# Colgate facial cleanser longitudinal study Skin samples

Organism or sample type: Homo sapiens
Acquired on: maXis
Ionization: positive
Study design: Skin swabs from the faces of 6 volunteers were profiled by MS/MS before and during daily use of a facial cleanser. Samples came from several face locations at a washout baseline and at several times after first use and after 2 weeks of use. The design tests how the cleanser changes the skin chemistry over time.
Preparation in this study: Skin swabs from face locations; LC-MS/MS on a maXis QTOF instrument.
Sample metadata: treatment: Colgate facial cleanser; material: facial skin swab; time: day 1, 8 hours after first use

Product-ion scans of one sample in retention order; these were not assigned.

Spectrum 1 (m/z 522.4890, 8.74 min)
strong (>30%): 522.4837 298.2727 266.2552
medium (5-30%): 285.2604 284.2634 519.4086 280.2628 504.4732 505.4729 279.1718 139.1381 242.2465 293.1953 311.2872 123.1165 520.2834 267.0053 294.2929 249.1820 218.1642 299.2804 249.2138 262.2628 389.3533 161.1401 234.2048 236.2313 300.0756 367.1891 252.2749 264.1580 267.2395 276.2018 283.2629 284.2089 312.2987

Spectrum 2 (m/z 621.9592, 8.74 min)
strong (>30%): 620.3986 619.4506 619.5330 135.1207 619.3678 228.9046 267.0141 107.0901 296.1185 416.8989 351.9479 228.0000 477.9758 117.0972 181.1267 269.9508 290.9160 311.2442 297.1316 331.9607 380.3209 288.9481 393.9439 305.2396 392.0746 241.2004 413.9437 250.9913 619.3207 270.9349 393.9747 336.9814 563.4608 154.1368 558.0247 365.1411

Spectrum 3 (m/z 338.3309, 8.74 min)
strong (>30%): 99.0899 123.0910 125.1384 95.0822 196.1321 321.3200 336.1166 295.1756 195.1782 263.2175 156.1221 181.0909 291.1245 282.0941 321.2029 319.2278 245.1226
medium (5-30%): 279.8536 123.0289 144.9782 281.7399

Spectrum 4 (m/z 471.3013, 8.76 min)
strong (>30%): 349.2417 143.1174 185.0698 203.1758 185.0824 198.1669 411.4140 141.1253 117.1136 99.0549 469.2477 318.7587 271.1607 306.1161 452.2537 165.1127 431.4124 240.2653 469.4281 435.3345 355.1758 279.1132 317.2558 157.0710 354.3401 253.0753 355.3202
medium (5-30%): 161.1415 97.0583 412.2108 183.1686 318.1126 453.0323 211.1666

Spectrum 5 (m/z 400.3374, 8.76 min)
strong (>30%): 400.3377 299.1654 250.2340 161.1106 109.0987 383.3575 166.1027 367.3517 247.2033 135.1191 382.3522
medium (5-30%): 155.0903 98.0848 318.2389 191.1841 271.1269 309.1889 201.0800 137.1357 123.0844 175.1440 223.1662 254.1227 99.0409 343.2288 237.1027 149.1381 287.2651 289.1463 262.2120 180.1426 215.1784 218.2192 372.2957 209.0993 326.1549

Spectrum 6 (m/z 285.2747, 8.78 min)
strong (>30%): 285.2737 257.2509 257.2209 103.0633
medium (5-30%): 258.2106 185.0960 211.1991 258.2374 97.1009 99.0874 276.2676 187.1801 228.1313 243.2455 109.0996 173.1361 269.1691 275.2106 127.1052
weak (<5%): 232.1889 257.8110

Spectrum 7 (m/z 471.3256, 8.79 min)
strong (>30%): 211.1431 135.1228 211.2469 261.1948 135.0440 269.0625 207.1290 435.1993 97.1286 327.1388 255.2678 191.1703 216.0820 301.1140 263.1296 469.3434 164.0471 227.1694 167.1064 256.1024 216.1091 454.0539 469.2554 469.1748 454.3363
medium (5-30%): 420.3799 453.4336 468.1394

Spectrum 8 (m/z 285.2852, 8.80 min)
strong (>30%): 257.2447
medium (5-30%): 258.2506 275.2539 276.2530
weak (<5%): 97.0991 200.9889 257.2028 109.1023 85.0902 187.1691 191.1028 196.0950 143.0281 200.1797 235.1959 283.1517 95.0843 139.1084 203.0450 244.1188 231.1676 261.8875 150.1622 237.1887 181.0637 89.0568 239.2310 257.1090 207.1292 283.2208 131.1055 279.9008 171.1709 173.1686 227.1093 253.2095

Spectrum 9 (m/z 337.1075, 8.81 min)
strong (>30%): 337.1073
medium (5-30%): 335.1814 151.1189 335.2246
weak (<5%): 237.1609 97.1037 322.3200 169.0979 184.1723 303.2895 265.2537 264.2647 166.0576 247.1794 278.0414 203.0940 255.1274 335.2989 221.1552 247.1303 265.0987 195.1412 291.1920 189.1039 239.0921 96.0877 279.2510 235.2419 101.0630 291.2805

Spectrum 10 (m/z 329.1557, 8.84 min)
strong (>30%): 275.0914 197.0836 327.2956 212.1028 113.0532 272.1251 166.0989 209.1104 263.8824 176.9826 327.1187
medium (5-30%): 173.1232 326.9698

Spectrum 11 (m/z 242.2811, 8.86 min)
strong (>30%): 97.0538 85.1052 201.9831 181.1305 223.1252 197.0778

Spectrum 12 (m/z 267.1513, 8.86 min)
strong (>30%): 250.0878 121.0480 195.1577 125.0592 100.1152 167.1182 232.1273 249.1277 115.0669 134.0478 171.1094 192.0764 265.2239 223.1991 240.2224 163.1434 244.0441 251.1311
medium (5-30%): 251.1658
